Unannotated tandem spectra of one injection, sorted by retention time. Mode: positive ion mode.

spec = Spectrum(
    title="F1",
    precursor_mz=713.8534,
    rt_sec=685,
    MZ=[210.1728, 228.1651, 541.3094, 668.3393, 669.2994, 670.2959],
    RelativeIntensity=[164, 46, 34, 999, 344, 91]
)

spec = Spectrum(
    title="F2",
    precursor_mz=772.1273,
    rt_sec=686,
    MZ=[486.4055, 497.1218, 498.2139, 499.1802, 511.1290, 512.2217, 514.2718, 515.1086, 517.0839, 539.0531, 558.2411, 574.1800, 590.5850, 595.1865, 617.7407, 668.2697, 670.2805, 696.2111, 724.1882, 727.1156, 727.4030, 729.3345],
    RelativeIntensity=[128, 999, 177, 108, 356, 118, 113, 324, 187, 159, 200, 120, 247, 187, 112, 189, 161, 121, 325, 148, 120, 155]
)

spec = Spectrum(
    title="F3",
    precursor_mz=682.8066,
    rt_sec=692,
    MZ=[200.1769, 210.1489, 211.1322, 228.1425, 229.1500, 328.1506, 455.2126, 456.2428, 472.7978, 473.2099, 474.2683, 555.2756, 556.3004, 654.3640, 655.4183],
    RelativeIntensity=[60, 999, 139, 456, 79, 60, 172, 35, 33, 102, 33, 248, 84, 100, 34]
)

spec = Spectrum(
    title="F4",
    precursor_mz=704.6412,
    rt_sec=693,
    MZ=[232.1189, 350.1853, 351.1644, 352.1689, 368.1731, 477.2652, 478.2196, 577.2688, 578.2794, 579.2780],
    RelativeIntensity=[76, 640, 151, 35, 82, 213, 45, 999, 327, 68]
)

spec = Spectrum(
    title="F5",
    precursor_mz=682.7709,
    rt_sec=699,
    MZ=[200.1797, 201.1714, 210.1748, 211.1172, 228.1338, 229.1055, 328.1425, 455.2484, 456.2153, 472.8413, 555.2311, 556.2787, 654.3315],
    RelativeIntensity=[47, 41, 999, 83, 345, 64, 31, 166, 65, 36, 303, 167, 64]
)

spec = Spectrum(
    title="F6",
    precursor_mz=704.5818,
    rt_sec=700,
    MZ=[232.0987, 250.1398, 350.1835, 351.1842, 368.1769, 477.2596, 478.2651, 577.2507, 578.2944, 579.2876],
    RelativeIntensity=[145, 60, 698, 153, 70, 278, 74, 999, 312, 66]
)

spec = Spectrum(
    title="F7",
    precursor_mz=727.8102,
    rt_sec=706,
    MZ=[210.1587, 228.1773, 455.3321, 555.2607, 682.3721, 683.2758, 684.3291],
    RelativeIntensity=[201, 53, 37, 31, 999, 415, 53]
)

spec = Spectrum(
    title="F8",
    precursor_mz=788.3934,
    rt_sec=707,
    MZ=[315.1154, 387.1468, 512.1282, 513.2427, 514.1418, 515.1258, 516.1469, 531.0945, 534.0223, 552.9287, 555.8660, 556.4708, 560.6227, 561.5842, 575.9622, 591.6783, 593.4512, 595.1151, 612.5851, 712.2104, 740.3307, 744.4307],
    RelativeIntensity=[212, 140, 173, 999, 750, 346, 200, 333, 151, 432, 286, 122, 127, 233, 219, 246, 173, 153, 243, 143, 165, 216]
)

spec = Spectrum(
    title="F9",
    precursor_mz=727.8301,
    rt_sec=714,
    MZ=[210.1392, 228.1549, 555.2775, 682.3530, 683.3086, 684.3896],
    RelativeIntensity=[209, 81, 57, 999, 337, 52]
)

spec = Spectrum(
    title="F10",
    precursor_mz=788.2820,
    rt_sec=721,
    MZ=[249.3032, 431.1155, 487.0650, 512.1440, 513.1876, 514.2090, 531.2435, 532.2180, 551.9027, 552.3903, 558.9591, 593.6158, 613.3393, 615.4594, 623.0219, 624.3691, 645.4906, 682.3474, 683.4281, 696.2471, 741.3975, 779.7093],
    RelativeIntensity=[83, 69, 161, 59, 999, 61, 109, 213, 91, 141, 64, 78, 63, 142, 60, 106, 52, 183, 69, 56, 81, 63]
)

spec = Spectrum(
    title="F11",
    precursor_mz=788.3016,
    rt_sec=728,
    MZ=[269.1902, 287.0348, 319.1168, 375.2928, 399.1156, 411.2608, 438.3347, 439.2406, 549.0844, 552.4960, 574.3100, 621.0247, 621.2837, 622.3495, 622.7944, 623.3668, 624.1458, 688.4594, 717.5337, 718.6283, 719.2730, 740.3473],
    RelativeIntensity=[607, 528, 209, 999, 338, 488, 237, 350, 193, 248, 367, 317, 842, 594, 321, 560, 196, 221, 260, 291, 238, 270]
)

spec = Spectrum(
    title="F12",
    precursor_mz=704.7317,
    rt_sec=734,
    MZ=[232.1100, 250.1171, 350.1855, 351.1954, 352.1512, 368.2072, 477.2552, 478.2539, 577.3021, 578.2844, 579.2440],
    RelativeIntensity=[91, 30, 500, 179, 30, 110, 158, 92, 999, 375, 60]
)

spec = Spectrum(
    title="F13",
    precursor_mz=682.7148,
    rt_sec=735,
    MZ=[200.1550, 210.1342, 211.1579, 228.1603, 229.1730, 455.2760, 456.2975, 473.2463, 555.2871, 556.2928, 654.3136, 655.3504],
    RelativeIntensity=[35, 999, 152, 480, 37, 258, 84, 56, 330, 148, 90, 44]
)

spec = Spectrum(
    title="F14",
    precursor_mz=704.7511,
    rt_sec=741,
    MZ=[232.1177, 233.1113, 350.1897, 351.1953, 368.1748, 477.2735, 478.2886, 577.2791, 578.2626, 579.2558],
    RelativeIntensity=[110, 31, 735, 216, 76, 220, 70, 999, 350, 97]
)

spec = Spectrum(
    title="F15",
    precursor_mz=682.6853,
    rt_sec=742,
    MZ=[200.1353, 210.1510, 211.1564, 228.1427, 229.1773, 455.2457, 456.2557, 473.2077, 555.2788, 556.2795, 654.3372],
    RelativeIntensity=[53, 999, 124, 375, 61, 174, 39, 88, 286, 61, 79]
)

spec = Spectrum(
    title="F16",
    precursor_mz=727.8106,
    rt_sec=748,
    MZ=[210.1491, 228.1630, 455.2510, 555.3203, 682.3726, 683.2913, 684.3187],
    RelativeIntensity=[170, 56, 48, 57, 999, 334, 52]
)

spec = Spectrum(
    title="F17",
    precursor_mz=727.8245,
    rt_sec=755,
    MZ=[210.1566, 228.1416, 555.2787, 681.6929, 682.3447, 683.3156, 684.2946],
    RelativeIntensity=[202, 61, 33, 36, 999, 339, 71]
)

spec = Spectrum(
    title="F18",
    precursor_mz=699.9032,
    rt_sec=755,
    MZ=[682.3657, 683.3397, 684.3324],
    RelativeIntensity=[999, 393, 33]
)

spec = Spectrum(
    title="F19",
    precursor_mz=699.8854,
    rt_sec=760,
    MZ=[682.4051, 683.3195],
    RelativeIntensity=[999, 396]
)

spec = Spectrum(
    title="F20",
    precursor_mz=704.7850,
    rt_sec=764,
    MZ=[232.1633, 350.1757, 351.1820, 368.1831, 369.2321, 477.2765, 478.2678, 577.2622, 578.2697, 579.2606],
    RelativeIntensity=[114, 809, 245, 88, 35, 251, 117, 999, 407, 76]
)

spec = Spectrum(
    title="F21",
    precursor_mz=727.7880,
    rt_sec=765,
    MZ=[210.1648, 211.2025, 228.1423, 435.3346, 555.3185, 682.3655, 683.3266, 684.3755],
    RelativeIntensity=[172, 48, 70, 35, 41, 999, 400, 71]
)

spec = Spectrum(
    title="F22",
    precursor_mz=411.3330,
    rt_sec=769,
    MZ=[173.0969, 175.0808, 191.1005, 192.1756, 201.0727, 213.1251, 215.1333, 227.1527, 267.1472, 269.2108, 309.1851, 323.2012, 393.2886, 394.2629, 395.1576],
    RelativeIntensity=[64, 70, 276, 42, 35, 69, 70, 47, 65, 70, 55, 41, 999, 272, 34]
)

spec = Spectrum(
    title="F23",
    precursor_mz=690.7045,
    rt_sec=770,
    MZ=[218.1422, 232.1057, 265.2291, 336.1535, 337.1359, 350.1790, 351.1972, 354.1705, 368.2096, 417.3257, 463.2819, 464.1511, 477.3112, 478.2544, 563.2627, 564.2465, 565.3003, 576.1828, 577.2438, 578.2775, 682.3299, 683.3530],
    RelativeIntensity=[39, 84, 50, 249, 67, 613, 140, 45, 60, 83, 263, 43, 148, 44, 999, 386, 55, 38, 536, 224, 200, 163]
)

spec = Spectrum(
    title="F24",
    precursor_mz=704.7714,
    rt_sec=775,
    MZ=[232.1717, 350.2149, 351.1898, 352.2037, 368.1844, 477.2960, 478.2641, 577.3007, 578.2772, 579.3351],
    RelativeIntensity=[112, 649, 192, 31, 87, 224, 89, 999, 348, 76]
)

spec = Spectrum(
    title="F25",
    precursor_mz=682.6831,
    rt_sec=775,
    MZ=[200.1894, 210.1689, 211.1462, 228.1727, 229.1627, 328.1360, 455.2597, 456.2066, 555.2732, 556.2286, 654.3480, 666.5964, 676.3229, 677.3055, 678.2765],
    RelativeIntensity=[34, 999, 75, 382, 68, 33, 195, 57, 235, 117, 73, 48, 77, 109, 32]
)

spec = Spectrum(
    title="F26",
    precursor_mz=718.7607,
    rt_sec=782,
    MZ=[232.1628, 246.1495, 350.2227, 351.1757, 364.2258, 365.2181, 368.2029, 382.2042, 477.2450, 491.2737, 492.2812, 591.3286, 592.2980, 593.2557],
    RelativeIntensity=[45, 69, 201, 56, 485, 127, 32, 56, 66, 161, 62, 999, 356, 87]
)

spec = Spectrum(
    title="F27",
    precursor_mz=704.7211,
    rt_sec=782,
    MZ=[232.1509, 350.1787, 351.1933, 352.1885, 368.1939, 477.2829, 478.3002, 577.3009, 578.2845, 579.2390, 696.4029],
    RelativeIntensity=[86, 616, 169, 30, 79, 232, 77, 999, 371, 87, 34]
)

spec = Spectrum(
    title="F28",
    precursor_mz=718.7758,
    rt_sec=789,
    MZ=[232.1584, 246.1174, 350.1998, 351.1969, 364.2141, 365.2294, 368.1826, 382.1967, 477.3278, 491.2559, 492.3134, 591.2962, 592.2815, 593.2168],
    RelativeIntensity=[60, 40, 296, 69, 545, 115, 42, 70, 87, 189, 58, 999, 499, 60]
)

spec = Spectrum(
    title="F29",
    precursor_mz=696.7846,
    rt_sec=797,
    MZ=[200.2153, 210.1683, 211.1749, 224.1701, 225.1744, 228.1478, 229.1120, 242.1609, 243.1658, 342.2952, 455.2588, 469.2374, 470.2629, 471.2798, 487.0273, 569.3002, 570.2237, 668.3677, 669.2950],
    RelativeIntensity=[53, 999, 171, 734, 73, 529, 30, 277, 53, 37, 97, 169, 101, 36, 31, 450, 166, 134, 67]
)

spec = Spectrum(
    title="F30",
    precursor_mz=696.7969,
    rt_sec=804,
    MZ=[210.1542, 211.1408, 224.1863, 225.1870, 228.1692, 229.1393, 242.1963, 342.2314, 455.3221, 469.3391, 470.3197, 487.2285, 569.2950, 570.3178, 668.3608, 690.4011, 691.3580, 692.3353, 693.3309],
    RelativeIntensity=[559, 100, 469, 37, 270, 31, 128, 30, 95, 140, 35, 35, 285, 104, 112, 999, 902, 291, 58]
)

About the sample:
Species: Fungi
MS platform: amaZon X
Preparation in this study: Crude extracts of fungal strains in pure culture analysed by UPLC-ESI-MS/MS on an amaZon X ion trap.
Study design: Crude extracts of many fungal strains isolated from plant root endosphere were profiled by UPLC-ESI-MS/MS for chemotaxonomy. Each run is a different strain in pure culture.
Method: UPLC-ESI-MS/MS, amaZon X
Material: crude extract of pure fungal culture
Setting: root endosphere isolate
Study: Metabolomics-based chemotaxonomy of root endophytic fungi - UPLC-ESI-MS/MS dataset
